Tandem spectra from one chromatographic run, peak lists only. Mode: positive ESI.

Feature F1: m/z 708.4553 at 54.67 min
"m/z (Th)","I"
"69.070","2"
"81.070","1"
"89.060","2"
"94.065","1"
"109.101","2"
"119.060","2"
"121.101","1"
"123.117","2"
"135.081","8"
"203.142","2"
"212.118","100"
"213.121","11"
"219.174","90"
"219.196","1"
"220.178","14"
"226.122","4"
"340.321","4"
"344.175","14"
"345.179","3"
"430.284","9"
"431.286","4"
"490.287","4"

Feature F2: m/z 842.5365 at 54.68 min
"m/z (Th)","I"
"195.091","2"
"203.143","2"
"212.118","12"
"213.121","2"
"219.174","100"
"220.177","14"
"288.149","3"
"310.216","2"
"313.144","22"
"314.148","4"
"406.202","5"
"407.205","2"
"430.283","2"
"531.311","2"
"624.365","1"

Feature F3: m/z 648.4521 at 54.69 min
"m/z (Th)","I"
"203.143","1"
"212.118","19"
"213.121","2"
"219.174","100"
"220.177","15"
"224.118","1"
"428.270","2"
"430.285","7"
"431.287","2"
"648.453","1"

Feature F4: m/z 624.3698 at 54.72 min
"m/z (Th)","I"
"55.055","3"
"67.055","4"
"69.070","3"
"81.070","4"
"93.070","3"
"95.086","5"
"107.086","3"
"109.101","3"
"121.101","3"
"133.101","3"
"159.116","2"
"212.118","38"
"213.121","6"
"219.174","100"
"220.177","15"
"281.247","2"
"288.149","9"
"313.144","21"
"314.147","6"
"406.203","11"
"407.205","4"
"430.284","3"

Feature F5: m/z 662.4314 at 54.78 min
"m/z (Th)","I"
"136.062","2"
"203.143","2"
"212.118","21"
"213.121","3"
"219.174","100"
"220.177","16"
"233.153","34"
"234.156","5"
"250.180","5"
"251.183","1"
"351.207","2"
"444.264","29"
"445.267","9"

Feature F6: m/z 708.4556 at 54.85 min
"m/z (Th)","I"
"81.070","2"
"89.060","1"
"94.065","1"
"123.117","1"
"135.080","9"
"139.111","1"
"203.143","2"
"212.118","100"
"213.121","13"
"219.174","88"
"220.177","13"
"226.122","5"
"283.263","2"
"305.210","4"
"340.320","5"
"341.324","1"
"344.175","12"
"345.178","3"
"430.285","9"
"431.288","3"
"490.288","5"
"491.289","2"

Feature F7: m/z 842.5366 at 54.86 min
"m/z (Th)","I"
"195.091","2"
"203.143","3"
"212.118","12"
"213.121","2"
"219.174","100"
"220.177","15"
"237.112","1"
"288.148","2"
"310.215","2"
"313.144","27"
"314.147","7"
"406.202","6"
"407.204","1"
"430.284","3"
"531.311","2"
"624.367","1"

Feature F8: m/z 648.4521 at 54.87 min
"m/z (Th)","I"
"203.142","1"
"212.118","19"
"213.121","2"
"219.174","100"
"220.177","15"
"224.118","2"
"428.268","2"
"430.284","8"
"431.288","3"
"648.449","1"

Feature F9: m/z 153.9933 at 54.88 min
"m/z (Th)","I"
"71.941","7"
"72.938","5"
"78.999","9"
"79.997","8"
"88.005","100"
"89.002","80"
"90.001","13"
"97.010","31"
"98.008","27"
"100.015","23"
"101.011","19"
"111.020","23"
"112.018","22"
"112.967","10"
"113.000","32"
"113.964","13"
"115.964","18"
"117.960","14"
"133.974","11"
"135.970","8"
"138.980","8"
"140.975","8"

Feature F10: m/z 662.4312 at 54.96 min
"m/z (Th)","I"
"136.062","2"
"203.143","1"
"212.118","21"
"213.121","3"
"219.174","100"
"220.177","14"
"233.153","35"
"234.156","4"
"250.180","6"
"351.205","2"
"444.264","29"
"445.267","10"

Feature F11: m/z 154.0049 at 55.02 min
"m/z (Th)","I"
"71.941","7"
"78.999","10"
"79.997","7"
"88.005","100"
"89.002","84"
"90.001","14"
"97.010","32"
"98.008","29"
"99.006","6"
"100.015","24"
"101.011","19"
"111.020","24"
"112.018","21"
"112.967","12"
"113.000","20"
"113.964","15"
"115.964","19"
"117.960","13"
"133.974","11"
"135.970","9"
"138.980","10"
"140.975","8"

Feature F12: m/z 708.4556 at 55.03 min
"m/z (Th)","I"
"81.070","1"
"89.060","1"
"94.065","1"
"109.101","1"
"118.049","1"
"123.117","1"
"135.080","8"
"184.073","2"
"203.143","2"
"212.118","100"
"213.121","12"
"219.174","82"
"220.177","13"
"226.122","6"
"283.262","1"
"340.319","3"
"344.175","13"
"345.180","2"
"430.285","10"
"431.288","2"
"490.289","6"
"491.293","2"

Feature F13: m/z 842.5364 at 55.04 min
"m/z (Th)","I"
"81.070","1"
"195.091","2"
"203.143","3"
"212.118","11"
"213.121","1"
"219.174","100"
"220.178","16"
"262.253","1"
"288.150","2"
"310.216","2"
"313.144","23"
"314.148","4"
"406.201","4"
"428.269","4"
"429.271","2"
"430.284","3"
"529.296","4"
"530.300","3"
"531.305","1"
"622.359","2"
"623.357","2"
"624.362","1"

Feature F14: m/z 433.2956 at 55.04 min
"m/z (Th)","I"
"94.065","2"
"119.060","2"
"203.143","1"
"204.146","2"
"212.118","56"
"213.121","58"
"214.124","8"
"219.174","77"
"220.177","100"
"221.180","17"
"222.183","1"
"431.287","6"

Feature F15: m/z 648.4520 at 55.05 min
"m/z (Th)","I"
"203.142","1"
"212.118","19"
"213.121","3"
"219.174","100"
"220.177","16"
"224.118","2"
"428.270","1"
"430.284","8"
"431.288","2"
"648.453","1"

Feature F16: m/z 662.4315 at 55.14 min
"m/z (Th)","I"
"95.086","1"
"136.062","2"
"203.143","1"
"212.118","22"
"213.121","2"
"219.174","100"
"220.177","15"
"233.153","34"
"234.156","5"
"250.180","6"
"351.207","2"
"444.264","29"
"445.267","9"

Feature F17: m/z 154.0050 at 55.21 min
"m/z (Th)","I"
"71.941","6"
"72.938","5"
"78.999","10"
"79.997","7"
"88.005","100"
"89.002","80"
"90.001","14"
"97.010","33"
"98.008","26"
"100.015","25"
"101.012","21"
"111.020","24"
"112.018","23"
"112.967","10"
"113.964","12"
"114.091","6"
"115.964","20"
"117.960","14"
"133.974","11"
"135.970","9"
"138.980","8"
"140.975","8"

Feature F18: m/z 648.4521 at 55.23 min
"m/z (Th)","I"
"203.143","1"
"212.118","19"
"213.121","3"
"219.174","100"
"220.177","15"
"224.118","2"
"428.268","1"
"430.284","7"
"431.287","3"
"648.452","1"

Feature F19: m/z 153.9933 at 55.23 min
"m/z (Th)","I"
"71.941","7"
"72.938","5"
"78.999","10"
"79.997","8"
"88.005","100"
"89.002","79"
"90.001","14"
"97.010","32"
"98.008","27"
"100.015","21"
"101.011","20"
"111.020","21"
"112.018","22"
"112.967","10"
"113.964","14"
"114.091","7"
"115.964","19"
"117.960","13"
"133.974","11"
"135.970","9"
"138.980","8"
"140.975","7"

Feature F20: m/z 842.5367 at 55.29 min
"m/z (Th)","I"
"119.085","1"
"133.101","1"
"195.092","2"
"203.143","3"
"212.118","13"
"213.122","2"
"219.174","100"
"220.177","17"
"262.253","2"
"288.148","3"
"310.216","2"
"313.144","21"
"314.148","4"
"406.202","4"
"407.203","1"
"428.271","3"
"429.272","2"
"430.282","3"
"529.292","3"
"530.301","2"
"531.307","2"
"622.349","2"

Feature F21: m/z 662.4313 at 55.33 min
"m/z (Th)","I"
"136.062","1"
"203.143","1"
"212.118","22"
"213.121","3"
"219.174","100"
"220.177","14"
"233.153","35"
"234.156","6"
"250.180","7"
"351.206","2"
"444.264","29"
"445.267","9"

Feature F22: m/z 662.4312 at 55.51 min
"m/z (Th)","I"
"136.062","2"
"203.143","1"
"212.118","20"
"213.121","3"
"219.174","100"
"220.177","16"
"233.153","33"
"234.157","5"
"250.180","6"
"251.182","1"
"351.206","1"
"444.264","28"
"445.267","10"

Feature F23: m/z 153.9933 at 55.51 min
"m/z (Th)","I"
"71.941","6"
"72.938","4"
"78.999","9"
"79.997","7"
"88.005","100"
"89.002","80"
"90.001","14"
"97.010","33"
"98.008","25"
"100.015","21"
"101.011","20"
"111.020","21"
"112.018","19"
"112.967","9"
"113.964","13"
"114.091","6"
"115.964","19"
"117.959","12"
"133.975","11"
"135.970","8"
"138.980","10"
"140.975","7"

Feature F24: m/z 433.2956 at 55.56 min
"m/z (Th)","I"
"94.065","2"
"119.060","2"
"203.143","2"
"204.146","2"
"212.118","56"
"213.121","58"
"214.124","8"
"219.174","78"
"220.177","100"
"221.180","18"
"222.183","1"
"431.288","6"

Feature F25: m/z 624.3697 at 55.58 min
"m/z (Th)","I"
"67.055","4"
"81.070","4"
"89.060","4"
"93.070","4"
"95.086","6"
"105.070","3"
"107.085","4"
"109.101","3"
"121.101","4"
"135.116","3"
"203.143","3"
"212.118","40"
"213.121","5"
"219.174","100"
"220.177","15"
"281.247","4"
"288.149","5"
"313.144","27"
"314.147","6"
"406.202","12"
"407.206","4"
"581.273","7"

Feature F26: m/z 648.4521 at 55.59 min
"m/z (Th)","I"
"212.118","19"
"213.121","2"
"219.174","100"
"220.177","16"
"224.118","1"
"428.269","1"
"430.285","7"
"431.288","2"
"648.450","1"

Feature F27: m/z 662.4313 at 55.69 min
"m/z (Th)","I"
"136.062","1"
"203.143","1"
"212.118","21"
"213.121","3"
"219.174","100"
"220.177","15"
"233.153","32"
"234.156","5"
"250.180","6"
"351.205","2"
"444.264","28"
"445.267","10"

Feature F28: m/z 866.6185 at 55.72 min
"m/z (Th)","I"
"106.065","1"
"195.091","3"
"200.237","1"
"203.143","1"
"212.117","4"
"219.174","100"
"220.177","14"
"224.118","15"
"225.122","2"
"352.237","1"
"387.230","1"
"428.270","3"
"429.276","2"
"430.283","2"
"436.332","1"
"646.432","1"
"647.437","1"

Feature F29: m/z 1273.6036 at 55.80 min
"m/z (Th)","I"
"147.117","3"
"239.046","3"
"295.109","2"
"337.023","16"
"338.026","1"
"393.085","20"
"394.089","2"
"469.117","13"
"470.120","2"
"525.179","67"
"526.183","14"
"581.242","100"
"582.245","26"
"583.249","1"
"637.304","9"
"638.307","2"

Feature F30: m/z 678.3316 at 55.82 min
"m/z (Th)","I"
"57.071","22"
"83.050","7"
"91.055","2"
"115.087","2"
"147.116","12"
"189.163","2"
"239.046","9"
"295.109","4"
"337.023","43"
"338.026","5"
"393.085","48"
"394.089","8"
"413.053","2"
"469.117","23"
"470.120","5"
"525.179","94"
"526.182","28"
"527.185","2"
"581.241","100"
"582.245","35"
"583.247","4"
"637.304","4"

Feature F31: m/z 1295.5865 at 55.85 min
"m/z (Th)","I"
"147.116","2"
"337.023","3"
"393.085","3"
"469.117","2"
"525.179","12"
"526.183","7"
"527.185","3"
"528.188","1"
"581.242","28"
"582.245","19"
"583.248","10"
"584.251","4"
"637.304","8"
"638.308","6"
"639.311","3"
"640.314","1"
"659.286","100"
"660.289","36"
"661.292","6"
"700.312","2"
"701.317","1"

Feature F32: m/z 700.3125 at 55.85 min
"m/z (Th)","I"
"57.071","6"
"60.081","2"
"87.044","2"
"89.060","6"
"95.086","2"
"133.086","2"
"147.117","4"
"164.071","1"
"165.091","14"
"219.174","2"
"255.101","5"
"272.128","17"
"273.130","2"
"391.163","3"
"526.183","3"
"527.187","2"
"582.247","4"
"583.248","4"
"659.287","100"
"660.290","41"
"661.290","5"
"700.311","2"

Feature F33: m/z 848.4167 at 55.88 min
"m/z (Th)","I"
"89.060","1"
"94.065","9"
"119.060","3"
"195.091","1"
"212.118","100"
"213.102","16"
"213.121","12"

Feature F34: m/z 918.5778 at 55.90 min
"m/z (Th)","I"
"69.070","4"
"83.086","4"
"97.101","3"
"111.117","3"
"147.117","6"
"219.174","8"
"220.177","4"
"239.046","3"
"282.279","25"
"283.282","4"
"284.294","4"
"337.023","20"
"393.085","27"
"394.088","4"
"469.116","11"
"525.179","65"
"526.183","17"
"581.242","100"
"582.245","32"
"583.245","3"
"637.303","7"
"638.306","3"

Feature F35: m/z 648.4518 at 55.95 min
"m/z (Th)","I"
"212.118","19"
"213.121","2"
"219.174","100"
"220.177","16"
"224.118","1"
"428.269","2"
"430.285","7"
"431.288","2"
"648.452","1"

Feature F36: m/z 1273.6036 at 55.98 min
"m/z (Th)","I"
"147.117","3"
"239.046","3"
"295.109","2"
"337.023","17"
"338.026","1"
"393.085","21"
"394.089","2"
"469.117","13"
"470.120","2"
"525.179","67"
"526.183","14"
"581.242","100"
"582.245","26"
"583.250","1"
"637.304","8"
"638.307","3"

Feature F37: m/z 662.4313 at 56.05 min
"m/z (Th)","I"
"89.060","1"
"95.086","1"
"136.061","2"
"203.143","1"
"212.118","20"
"213.122","2"
"219.174","100"
"220.177","14"
"233.153","33"
"234.156","4"
"250.180","5"
"351.206","2"
"444.264","27"
"445.267","9"

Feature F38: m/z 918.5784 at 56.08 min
"m/z (Th)","I"
"69.070","4"
"81.070","4"
"83.086","4"
"95.086","3"
"97.101","3"
"147.116","5"
"219.174","6"
"239.047","4"
"247.242","5"
"282.279","52"
"283.283","10"
"337.023","22"
"393.086","27"
"469.118","13"
"525.180","69"
"526.184","17"
"547.230","3"
"565.240","3"
"579.258","3"
"581.242","100"
"582.245","29"
"637.302","5"

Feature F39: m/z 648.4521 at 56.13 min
"m/z (Th)","I"
"203.143","1"
"212.118","19"
"213.121","3"
"219.174","100"
"220.177","16"
"224.118","2"
"428.268","1"
"430.285","7"
"431.287","2"
"648.455","1"

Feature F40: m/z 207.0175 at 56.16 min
"m/z (Th)","I"
"57.071","4"
"84.960","57"
"95.086","2"
"102.970","4"
"109.101","1"
"113.964","1"
"115.964","100"
"116.961","7"
"117.960","14"
"125.986","20"
"133.975","14"
"134.972","2"
"135.970","2"
"138.980","2"
"142.975","1"
"143.997","8"
"149.023","15"
"150.027","2"
"156.990","4"
"165.991","7"
"184.001","8"
"205.141","12"

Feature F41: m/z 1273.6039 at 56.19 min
"m/z (Th)","I"
"147.117","3"
"239.046","3"
"295.109","2"
"337.023","16"
"338.026","1"
"393.085","20"
"394.089","2"
"469.117","13"
"470.121","2"
"525.179","68"
"526.183","14"
"581.242","100"
"582.245","26"
"583.247","1"
"621.310","1"
"637.304","8"
"638.308","2"

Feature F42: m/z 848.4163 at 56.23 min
"m/z (Th)","I"
"89.060","1"
"94.065","9"
"119.061","2"
"195.091","1"
"212.118","100"
"213.102","18"
"213.121","12"
"219.173","1"

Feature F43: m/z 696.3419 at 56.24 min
"m/z (Th)","I"
"57.071","35"
"59.061","13"
"60.056","3"
"60.081","77"
"83.050","4"
"91.054","4"
"147.117","30"
"161.132","4"
"184.073","3"
"219.174","5"
"239.046","4"
"337.023","25"
"393.085","31"
"394.089","4"
"469.117","15"
"470.121","3"
"525.180","74"
"526.183","18"
"581.242","100"
"582.245","28"
"583.248","3"
"637.306","6"

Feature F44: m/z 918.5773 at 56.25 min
"m/z (Th)","I"
"69.070","3"
"81.071","2"
"83.086","2"
"95.086","2"
"97.101","2"
"109.101","2"
"147.116","4"
"219.174","3"
"239.048","2"
"282.279","100"
"283.282","17"
"284.293","2"
"337.023","16"
"393.086","16"
"394.089","2"
"469.117","8"
"470.119","2"
"525.180","46"
"526.183","11"
"581.242","64"
"582.245","19"
"637.305","4"

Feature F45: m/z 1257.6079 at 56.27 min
"m/z (Th)","I"
"433.153","6"
"525.180","1"
"565.247","21"
"566.251","5"
"581.243","1"
"621.309","100"
"622.313","30"
"623.315","2"

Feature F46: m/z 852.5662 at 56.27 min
"m/z (Th)","I"
"81.070","1"
"94.065","3"
"95.086","1"
"147.117","1"
"180.065","1"
"203.142","3"
"212.118","9"
"213.102","6"
"213.121","5"
"214.105","4"
"214.124","1"
"219.174","100"
"220.177","14"
"269.091","2"
"374.149","51"
"375.152","10"
"581.242","1"
"592.317","7"
"593.318","2"
"634.398","6"
"635.401","3"

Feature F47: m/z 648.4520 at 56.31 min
"m/z (Th)","I"
"203.143","1"
"212.118","18"
"213.121","2"
"219.174","100"
"220.177","15"
"224.118","2"
"428.269","2"
"430.285","7"
"431.288","2"
"648.451","1"

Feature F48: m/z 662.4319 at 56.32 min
"m/z (Th)","I"
"81.070","2"
"89.060","2"
"95.086","2"
"136.062","3"
"184.073","2"
"203.143","2"
"212.118","18"
"213.121","3"
"219.174","100"
"220.177","14"
"233.153","31"
"234.157","4"
"250.179","5"
"351.207","2"
"444.264","26"
"445.267","9"
"509.148","2"
"565.239","3"
"621.310","18"
"622.313","7"
"623.310","2"
"660.289","2"

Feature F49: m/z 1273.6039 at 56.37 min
"m/z (Th)","I"
"147.117","3"
"239.046","4"
"295.109","2"
"337.023","17"
"338.026","1"
"393.085","20"
"394.089","2"
"413.055","1"
"469.117","12"
"470.121","2"
"525.179","67"
"526.183","14"
"581.242","100"
"582.245","25"
"583.249","1"
"621.309","4"
"637.304","8"
"638.307","2"

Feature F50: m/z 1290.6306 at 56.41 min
"m/z (Th)","I"
"239.046","1"
"337.023","4"
"393.085","7"
"469.117","4"
"525.179","36"
"526.183","7"
"581.242","100"
"582.245","25"
"583.249","2"
"637.305","29"
"638.308","9"

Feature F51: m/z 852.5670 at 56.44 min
"m/z (Th)","I"
"81.070","2"
"94.066","1"
"180.065","1"
"203.142","3"
"212.118","4"
"213.102","2"
"213.121","1"
"214.105","1"
"219.174","100"
"220.177","14"
"269.092","4"
"374.149","52"
"375.153","12"
"393.218","1"
"529.341","1"
"592.317","5"
"593.317","2"
"634.398","7"
"635.404","3"

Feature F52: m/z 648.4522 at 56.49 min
"m/z (Th)","I"
"203.143","1"
"212.118","18"
"213.121","3"
"219.174","100"
"220.177","15"
"224.118","1"
"428.269","1"
"430.285","7"
"431.287","2"
"648.453","1"

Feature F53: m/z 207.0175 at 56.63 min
"m/z (Th)","I"
"57.071","4"
"84.960","46"
"95.086","2"
"102.971","4"
"109.101","2"
"115.964","100"
"116.053","2"
"116.961","6"
"117.960","13"
"125.986","17"
"133.975","15"
"134.972","3"
"135.970","2"
"138.980","2"
"142.975","2"
"143.997","7"
"149.023","16"
"150.027","3"
"156.991","4"
"165.991","7"
"184.001","8"
"205.141","13"

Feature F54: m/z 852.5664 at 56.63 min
"m/z (Th)","I"
"81.070","3"
"94.065","1"
"95.086","2"
"109.101","1"
"121.101","2"
"135.117","1"
"147.044","7"
"180.065","1"
"203.144","3"
"212.118","5"
"213.102","2"
"219.174","100"
"220.177","13"
"269.092","3"
"311.200","1"
"374.149","42"
"375.153","8"
"529.341","2"
"592.318","4"
"593.317","2"
"634.399","6"
"635.404","3"

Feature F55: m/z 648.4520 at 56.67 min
"m/z (Th)","I"
"212.118","18"
"213.121","3"
"219.174","100"
"220.177","16"
"224.118","2"
"428.269","1"
"430.285","7"
"431.288","2"
"648.452","1"

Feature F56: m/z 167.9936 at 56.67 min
"m/z (Th)","I"
"69.071","2"
"81.070","3"
"84.938","2"
"84.960","71"
"93.070","3"
"102.949","3"
"102.970","5"
"107.086","4"
"109.065","3"
"125.964","4"
"125.972","2"
"125.986","4"
"127.123","3"
"128.107","2"
"140.951","2"
"142.967","24"
"143.966","6"
"143.997","2"
"144.965","2"
"149.023","6"
"149.095","2"
"167.993","100"

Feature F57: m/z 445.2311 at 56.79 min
"m/z (Th)","I"
"57.071","5"
"69.070","5"
"73.047","4"
"81.070","4"
"83.086","3"
"95.086","6"
"109.102","4"
"123.117","3"
"165.091","3"
"167.055","3"
"179.106","5"
"195.091","3"
"212.118","24"
"219.174","100"
"220.177","17"
"227.063","41"
"228.067","7"
"233.153","25"
"234.157","5"
"359.028","3"
"428.269","14"
"443.333","8"

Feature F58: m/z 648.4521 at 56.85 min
"m/z (Th)","I"
"212.118","19"
"213.121","2"
"219.174","100"
"220.177","15"
"224.118","1"
"428.269","2"
"430.285","6"
"431.288","2"
"648.453","1"

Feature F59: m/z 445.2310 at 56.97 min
"m/z (Th)","I"
"57.071","3"
"73.047","3"
"81.070","3"
"91.058","3"
"95.086","3"
"109.101","3"
"167.055","2"
"178.122","3"
"179.106","3"
"195.092","2"
"212.118","19"
"213.121","2"
"219.174","100"
"220.177","16"
"227.063","44"
"228.066","6"
"233.153","20"
"234.157","4"
"250.179","2"
"359.028","3"
"428.269","13"
"443.332","4"

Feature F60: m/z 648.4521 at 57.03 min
"m/z (Th)","I"
"212.118","18"
"213.121","2"
"219.174","100"
"220.177","16"
"224.118","2"
"428.269","1"
"430.285","7"
"431.288","2"
"648.452","1"

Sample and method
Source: Nelumbo nucifera
Acquired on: Q Exactive
Study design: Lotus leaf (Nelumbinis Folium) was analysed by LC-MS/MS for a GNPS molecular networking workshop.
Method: Q Exactive
Material: leaf
Dataset: Workshop molecular network
MassIVE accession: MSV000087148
